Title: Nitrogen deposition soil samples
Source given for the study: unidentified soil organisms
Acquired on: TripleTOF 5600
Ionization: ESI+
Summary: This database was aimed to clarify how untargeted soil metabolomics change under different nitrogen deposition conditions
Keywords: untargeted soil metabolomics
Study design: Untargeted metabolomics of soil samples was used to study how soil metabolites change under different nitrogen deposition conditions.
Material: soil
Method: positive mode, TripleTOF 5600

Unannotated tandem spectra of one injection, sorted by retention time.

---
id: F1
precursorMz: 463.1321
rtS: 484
masses: [73.049,149.045,207.032,223.063,225.044,248.991,265.020,267.001,281.051,297.080,355.069,371.104,429.087]
heights: [6,7,45,34,4,5,14,12,100,14,21,3,3]

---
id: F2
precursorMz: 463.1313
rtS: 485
masses: [73.046,149.043,190.997,207.032,223.062,225.044,265.013,267.000,281.052,297.082,299.053,341.017,355.072,371.105]
heights: [9,14,7,54,63,4,14,20,100,13,8,5,19,8]

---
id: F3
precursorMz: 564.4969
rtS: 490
masses: [80.052,81.071,95.085,109.101,133.103,135.116,155.112,163.110,169.121,251.233,254.242,261.225,279.232,293.245,311.256,348.297,493.304,547.332]
heights: [11,6,5,6,6,6,5,4,5,4,16,10,74,7,100,6,4,5]

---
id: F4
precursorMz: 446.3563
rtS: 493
masses: [67.054,86.101,410.314,446.361]
heights: [2,5,21,100]

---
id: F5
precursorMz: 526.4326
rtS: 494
masses: [45.037,89.060,133.087,177.112,221.142,239.151,283.175,309.183,327.200,509.386,509.408,526.427]
heights: [5,41,48,26,15,8,10,4,100,9,9,51]

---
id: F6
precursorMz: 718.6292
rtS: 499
masses: [299.238,299.739,333.179,355.304,367.293,384.327,401.354,438.863,439.327,439.368,658.428,665.596,682.579,683.483,683.608,701.619,718.622]
heights: [18,11,6,6,3,43,34,6,5,13,5,100,4,4,19,44,3]

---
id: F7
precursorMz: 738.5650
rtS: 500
masses: [191.106,219.213,245.153,315.233,333.245,441.391,459.310,738.566]
heights: [4,3,5,100,11,5,27,5]

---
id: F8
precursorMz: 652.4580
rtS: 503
masses: [107.048,133.066,145.066,147.081,163.076,181.084,189.092,245.231,249.151,263.235,280.263,302.222,302.247,331.160,373.165,373.181,373.200,617.429]
heights: [28,41,22,29,35,26,11,24,17,45,69,12,100,23,11,11,39,17]

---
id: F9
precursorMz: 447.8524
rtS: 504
masses: [72.045,79.061,93.072,95.089,107.089,109.099,124.993,155.996,157.002,170.005,184.029,240.094,307.726,308.222,336.190,337.187]
heights: [4,4,7,21,5,13,5,18,20,3,40,11,9,17,9,100]

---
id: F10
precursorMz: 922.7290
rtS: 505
masses: [318.210,364.216,643.364,643.419,643.457,643.484]
heights: [12,100,7,4,15,17]

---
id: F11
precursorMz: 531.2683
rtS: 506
masses: [91.054,95.085,119.087,133.068,531.262]
heights: [19,7,100,13,6]

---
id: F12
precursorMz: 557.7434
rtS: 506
masses: [133.086,137.135,149.024,205.095,243.214,256.262,278.247,279.164,280.262]
heights: [4,5,21,13,7,100,12,8,30]

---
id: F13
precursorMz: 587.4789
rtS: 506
masses: [91.055,133.063,133.102,170.013,226.078,237.221,252.101,256.267,279.257,308.200,308.223,336.180,337.192,338.208,447.853,569.467,570.428,587.478]
heights: [5,5,5,11,9,9,5,10,15,12,10,10,100,6,13,12,5,15]

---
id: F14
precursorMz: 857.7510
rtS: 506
masses: [298.307,299.237,299.736,438.866,439.362,439.389,578.392,578.495,578.999,786.527,804.596]
heights: [4,100,25,89,18,8,15,49,17,6,5]

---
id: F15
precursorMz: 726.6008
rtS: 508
masses: [280.269,307.228,307.723,336.182,337.190,393.308,410.340,411.312,428.341,429.342,447.290,447.344,447.374,447.845,586.981,587.476,691.540,726.593]
heights: [29,31,28,30,100,45,26,21,38,49,48,62,28,41,26,34,24,65]

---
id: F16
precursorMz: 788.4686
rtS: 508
masses: [145.051,256.263,265.249,267.277,285.275,411.308,429.321,491.317,509.295,509.322,509.348,555.359,558.435,591.376,609.390,753.563,770.538,771.428]
heights: [11,22,4,4,10,58,100,6,7,6,12,7,5,9,12,13,10,4]

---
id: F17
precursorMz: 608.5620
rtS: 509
masses: [83.089,98.985,109.098,135.115,137.137,142.121,165.165,174.988,219.210,245.226,263.239,280.262,311.299,328.276,329.006,329.084,537.378,573.388]
heights: [8,9,8,9,6,6,9,9,7,13,54,100,22,8,8,6,10,8]

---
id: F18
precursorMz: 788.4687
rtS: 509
masses: [109.102,145.050,267.262,313.282,411.308,429.319,447.328,509.297,509.370,555.365,609.382,752.512,788.461]
heights: [3,9,4,7,55,100,4,6,6,7,9,5,23]

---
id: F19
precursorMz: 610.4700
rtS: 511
masses: [95.088,123.119,133.064,137.136,147.118,221.085,245.230,251.199,263.233,266.997,280.264,281.054,325.238,330.174,355.076,377.319,575.425,575.464]
heights: [7,5,11,5,6,7,15,15,16,7,23,5,23,10,5,21,100,12]

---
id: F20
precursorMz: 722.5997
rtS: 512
masses: [184.069,249.220,263.236,280.261,301.183,379.305,387.255,389.334,407.300,407.341,425.310,443.293,443.325,443.351,443.384,465.336,669.445,687.469]
heights: [10,10,43,32,21,12,21,15,15,43,100,19,43,45,16,10,24,18]

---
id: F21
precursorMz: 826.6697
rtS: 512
masses: [363.324,381.336,437.370,455.361,455.376,511.401,529.364,529.410,773.551]
heights: [4,9,7,5,5,12,4,100,4]

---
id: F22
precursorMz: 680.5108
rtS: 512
masses: [136.062,170.010,280.260,365.167,365.342,383.348,401.187,401.307,401.362,521.361,535.272,545.258,545.387,573.268,627.461,645.462,645.501,663.456]
heights: [14,13,12,14,23,47,68,39,24,11,22,54,28,12,100,25,31,25]

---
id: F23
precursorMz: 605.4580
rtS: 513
masses: [71.082,97.099,125.133,177.129,207.106,208.113,263.169,264.167,326.294,447.344,476.228,587.365]
heights: [7,15,4,46,31,17,63,100,52,25,34,28]

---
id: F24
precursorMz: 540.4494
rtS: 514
masses: [45.037,80.050,89.061,133.086,177.113,221.139,239.148,283.177,309.193,327.202,487.339,505.334,523.421,540.442]
heights: [6,3,36,40,19,5,6,3,4,100,4,4,9,84]

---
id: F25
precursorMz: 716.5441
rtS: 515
masses: [87.041,89.061,107.083,111.115,121.065,133.088,177.116,330.167,403.371,437.327,681.487,698.442,698.528,698.555,698.567,699.484,699.538,716.553]
heights: [3,3,2,3,2,9,6,4,6,2,8,4,17,6,10,17,16,100]

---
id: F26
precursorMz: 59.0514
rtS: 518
masses: [41.041,42.014,43.021,44.030,53.004,59.049]
heights: [6,11,100,3,10,5]

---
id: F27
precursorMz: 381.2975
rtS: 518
masses: [81.071,91.052,94.068,95.087,97.105,102.091,109.101,117.066,121.099,145.094,147.119,173.135,213.105,215.183,255.150,289.254,297.197,339.246]
heights: [9,18,42,26,3,5,30,7,4,15,8,13,51,14,86,35,60,100]

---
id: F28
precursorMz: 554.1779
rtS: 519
masses: [73.048,207.032,223.064,265.022,267.000,281.053,297.087,341.022,355.070,371.102,415.033,429.095]
heights: [14,28,43,4,52,51,7,5,100,78,4,3]

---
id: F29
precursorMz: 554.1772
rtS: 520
masses: [73.048,207.033,223.064,265.019,266.999,281.054,297.084,341.020,355.071,356.069,371.102,519.135,519.337]
heights: [10,18,40,6,40,36,8,4,100,4,63,4,4]

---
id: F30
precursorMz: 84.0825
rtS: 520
masses: [41.041,42.037,43.057,54.012,57.937,68.048]
heights: [22,100,11,6,9,4]

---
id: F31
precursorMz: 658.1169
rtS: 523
masses: [256.261,275.237,284.251,326.281,365.345,402.864,403.281,403.366,530.479,530.506,530.984,570.454,571.422,605.480,622.512,623.392,623.438,640.582]
heights: [19,83,7,5,8,100,8,49,12,8,12,6,5,7,10,5,30,14]

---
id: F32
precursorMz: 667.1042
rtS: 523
masses: [121.072,170.011,256.266,257.267,275.244,385.254,394.412,411.363,411.843,411.863,412.347,420.861,539.488,539.986,567.450,568.453,608.441,649.431]
heights: [6,10,100,10,7,6,6,8,7,28,13,10,53,27,46,13,10,14]

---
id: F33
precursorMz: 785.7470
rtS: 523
masses: [275.237,275.737,284.239,402.866,403.366,530.494,530.992]
heights: [45,10,7,100,30,82,30]

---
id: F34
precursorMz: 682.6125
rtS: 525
masses: [256.263,277.209,278.248,355.343,364.350,381.381,382.385,409.302,409.355,409.385,427.355,629.473,646.632,647.431,647.464,647.499,664.609,664.648]
heights: [21,6,8,6,6,18,21,6,16,7,100,10,96,6,10,7,9,18]

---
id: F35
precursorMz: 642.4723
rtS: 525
masses: [133.070,135.082,147.080,163.080,256.264,304.262,361.264,361.291,361.326,445.369,463.388,545.241,545.274,601.412,607.430,624.390,625.483,642.471]
heights: [13,12,15,13,100,9,12,10,17,19,11,18,18,22,12,9,13,19]

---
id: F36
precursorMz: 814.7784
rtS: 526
masses: [256.260,278.245,304.263,326.299,460.215,460.239,461.220,547.255,547.286,607.282]
heights: [7,36,100,6,7,10,9,10,10,27]

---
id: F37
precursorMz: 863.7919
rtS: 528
masses: [301.253,301.758,441.885,442.386,442.413,582.522,583.011,583.032]
heights: [79,8,100,19,7,79,18,16]

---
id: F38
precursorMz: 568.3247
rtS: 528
masses: [80.050,83.089,249.253,256.262,267.252,283.279,284.282,285.285,286.284,287.284]
heights: [47,4,30,8,39,84,44,100,48,48]

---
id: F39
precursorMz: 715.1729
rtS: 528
masses: [181.090,293.266,433.896,434.399,574.513,574.533,574.553,575.033,575.060,697.586]
heights: [9,84,100,55,5,68,21,26,8,6]

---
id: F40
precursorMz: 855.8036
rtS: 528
masses: [293.267,433.895,434.397,442.908,556.454,574.435,574.534,575.034]
heights: [11,39,14,10,6,4,100,43]

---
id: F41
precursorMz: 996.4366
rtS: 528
masses: [293.264,433.895,434.405,442.901,443.412,574.533,575.041]
heights: [5,21,6,9,4,100,34]

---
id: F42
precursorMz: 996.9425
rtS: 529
masses: [309.240,309.253,433.900,434.405,434.897,449.373,574.538,574.574,575.035,575.506,575.529,716.175]
heights: [11,3,9,13,7,5,56,6,100,4,27,7]

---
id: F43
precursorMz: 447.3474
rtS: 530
masses: [149.023,177.097,181.042,191.067,195.055,195.073,209.074,223.092,237.094,237.113,251.129,265.146,279.156,307.174,321.203,335.239,363.249,447.343]
heights: [3,2,12,2,3,4,10,11,3,11,10,8,3,2,2,1,10,100]

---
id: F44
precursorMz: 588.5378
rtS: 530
masses: [304.263,305.267,306.265,307.262,307.280]
heights: [100,59,79,20,10]

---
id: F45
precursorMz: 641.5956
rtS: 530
masses: [276.233,276.244,318.277,360.324]
heights: [22,7,27,100]

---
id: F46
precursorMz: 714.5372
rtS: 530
masses: [133.065,147.080,163.069,181.085,223.132,282.283,283.267,293.260,302.262,415.324,433.222,433.273,433.325,433.903,574.510,574.532,696.592,714.544]
heights: [16,35,10,45,11,60,21,41,14,23,10,24,10,68,14,100,17,87]

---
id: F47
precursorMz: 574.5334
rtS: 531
masses: [95.087,282.287,293.177,293.263,293.765,302.268,304.239,304.251,311.257,433.897,433.915,434.399,442.899,538.432,538.447,556.453,556.483,574.535]
heights: [7,7,18,100,41,36,8,35,10,74,9,66,25,7,31,84,42,55]

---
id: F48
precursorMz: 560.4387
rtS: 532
masses: [57.073,137.129,149.023,205.084,251.186,279.159,279.260,282.264,313.280,560.440]
heights: [4,4,100,27,32,52,6,3,7,9]

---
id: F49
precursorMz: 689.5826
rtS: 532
masses: [81.021,122.059,178.118,206.155,220.171,221.177,222.179,236.155,248.164,249.177,250.176,266.170,362.307,406.289,408.316]
heights: [11,3,6,9,8,78,11,4,9,5,100,36,22,25,82]

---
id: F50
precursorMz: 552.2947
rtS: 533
masses: [91.056,107.051,133.064,135.083,135.121,145.064,147.080,159.082,163.071,163.081,177.092,189.089,221.099,223.127,265.117,271.285]
heights: [12,78,75,15,20,8,10,5,11,69,12,57,6,6,7,100]

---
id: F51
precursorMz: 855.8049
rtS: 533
masses: [293.263,293.764,433.900,434.401,442.905,443.414,556.394,574.533,575.034]
heights: [12,7,43,13,5,3,4,100,50]

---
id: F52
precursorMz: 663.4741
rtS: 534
masses: [95.083,97.103,123.087,133.100,184.072,247.243,282.278,336.196,346.169,364.185,381.299,382.201,382.308,382.333,382.377,382.432,645.476,645.638]
heights: [6,7,8,4,10,6,18,60,20,57,17,65,100,7,3,10,22,9]

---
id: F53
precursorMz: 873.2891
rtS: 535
masses: [265.251,282.282,283.280,309.739,338.202,339.205,340.205,377.327,450.875,451.379,451.872,591.448,591.511,592.008,592.486,592.518,619.467,620.470]
heights: [14,53,18,10,51,80,20,11,49,59,34,12,54,100,10,37,32,24]

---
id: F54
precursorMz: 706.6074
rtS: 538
masses: [81.073,83.087,115.075,199.148,233.195,268.266,282.280,313.274,389.327,407.322,407.369,425.185,425.274,425.331,425.348,425.370,671.537]
heights: [4,5,8,7,8,4,19,93,15,45,20,15,10,75,100,31,6]

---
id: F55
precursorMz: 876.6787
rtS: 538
masses: [177.058,181.161,251.204,269.209,282.279,283.282,393.317,465.367,537.422,555.427,563.551,595.331,595.457,787.572,841.532,841.623,859.617,859.641]
heights: [28,23,91,43,100,54,14,20,16,43,16,17,39,26,60,27,13,64]

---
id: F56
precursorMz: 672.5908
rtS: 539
masses: [91.055,117.070,131.084,133.064,141.077,145.102,181.086,263.237,279.158,282.281,337.284,337.295,349.163,355.302,373.301,373.317,391.331,619.441]
heights: [5,11,8,4,4,4,6,7,7,22,4,5,5,100,4,5,5,10]

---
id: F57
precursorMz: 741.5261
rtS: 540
masses: [83.089,95.087,105.069,123.115,131.088,200.164,355.303,367.300,384.325,401.365,442.333,453.338,665.603,706.596,741.535]
heights: [4,8,6,11,3,11,33,19,100,15,20,8,35,21,61]

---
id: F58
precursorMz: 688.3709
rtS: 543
masses: [105.071,111.047,119.049,203.088,253.127,285.169,370.316,402.346,431.228,511.263,549.273,551.290,652.595,653.516,670.599,671.334,671.354,688.368]
heights: [75,16,14,14,16,41,13,22,78,29,43,50,100,13,26,61,65,31]

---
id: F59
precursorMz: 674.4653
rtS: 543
masses: [136.061,147.124,229.204,241.121,313.079,313.265,318.269,358.315,375.335,383.248,505.411,521.398,539.398,639.470,639.542,639.579,639.603,674.463]
heights: [18,2,2,2,2,5,4,9,2,3,10,16,7,1,4,2,5,100]

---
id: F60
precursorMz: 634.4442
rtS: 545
masses: [71.088,95.089,109.099,121.062,227.130,282.276,291.240,353.150,411.367,617.394,617.419,634.445]
heights: [5,5,6,9,12,14,14,10,11,20,20,100]

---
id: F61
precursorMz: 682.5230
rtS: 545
masses: [100.110,137.139,282.279,337.284,365.367,381.385,382.389,510.488,629.473,629.518,646.582,646.626,646.691,647.474,647.498,664.564,664.643,682.530]
heights: [7,4,4,9,10,23,35,12,6,16,6,100,4,13,4,4,43,11]

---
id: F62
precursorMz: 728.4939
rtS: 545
masses: [69.074,313.279,411.377,441.399,451.353,548.466,643.446,661.409,661.426,675.442,679.448,693.456,693.489,693.515,693.552,710.587,710.637,728.492]
heights: [5,5,8,40,9,13,14,14,9,7,20,14,7,14,14,28,7,100]

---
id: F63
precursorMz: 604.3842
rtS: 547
masses: [81.069,87.045,163.074,177.051,177.063,177.129,195.036,207.100,219.143,263.164,409.347,475.210,475.239,531.299,569.434,569.458,569.510,604.379]
heights: [5,18,5,7,7,86,6,70,8,100,20,9,14,6,9,25,13,74]

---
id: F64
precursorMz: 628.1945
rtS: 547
masses: [73.048,147.066,207.031,223.063,266.999,281.053,297.081,341.019,355.071,371.101,429.093,445.119,593.465,610.481]
heights: [10,5,12,29,37,27,7,21,100,67,15,16,4,3]

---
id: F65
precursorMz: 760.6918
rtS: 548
masses: [73.051,117.068,223.064,265.012,266.995,281.057,355.075,384.327,401.355,479.352,665.590,665.622,666.612,683.601,701.631,707.566,743.600]
heights: [6,7,14,8,29,33,21,44,70,11,100,46,13,66,75,6,9]

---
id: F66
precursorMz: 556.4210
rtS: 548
masses: [95.089,109.103,147.115,157.094,209.108,249.179,259.155,283.144,283.166,313.272,313.295,485.390,503.429,503.456,521.366,521.389,521.398,539.406]
heights: [22,22,20,21,24,13,30,42,42,99,22,37,37,28,29,85,100,29]

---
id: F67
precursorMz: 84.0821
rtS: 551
masses: [41.043,42.037,43.058]
heights: [16,100,16]

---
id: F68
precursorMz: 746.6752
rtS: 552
masses: [355.296,384.326,401.354,665.597,683.609,701.617,746.674]
heights: [3,34,29,100,20,43,6]

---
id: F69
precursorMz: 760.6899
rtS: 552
masses: [355.301,384.327,401.356,665.597,683.606,701.618,760.684]
heights: [5,32,31,100,26,58,14]

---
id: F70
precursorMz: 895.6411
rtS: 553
masses: [116.969,195.037,381.391,382.393,383.386,384.328,401.352,647.613,665.594,666.603,683.606,701.618,842.623,860.589,895.646]
heights: [9,100,6,4,4,12,12,4,58,4,22,45,4,5,82]

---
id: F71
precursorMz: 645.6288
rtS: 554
masses: [100.111,117.137,364.353,381.381,645.626]
heights: [11,2,14,53,100]

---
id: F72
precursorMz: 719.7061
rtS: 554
masses: [381.385,384.326,385.330,401.354,402.355,645.633,666.599,667.605,684.611,702.621]
heights: [6,15,24,10,43,4,100,4,21,31]

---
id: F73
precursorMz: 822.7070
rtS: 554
masses: [105.070,122.097,131.088,300.233,355.296,356.297,356.323,367.299,384.328,384.362,385.329,401.350,402.351,665.576,666.595,666.640,683.601,701.621]
heights: [6,32,8,7,17,9,5,5,79,5,100,23,22,13,58,10,4,8]

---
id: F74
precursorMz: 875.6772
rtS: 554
masses: [195.036,364.353,645.624,646.631,663.644,663.674,681.647,857.610,875.676]
heights: [18,4,64,4,15,5,100,6,25]
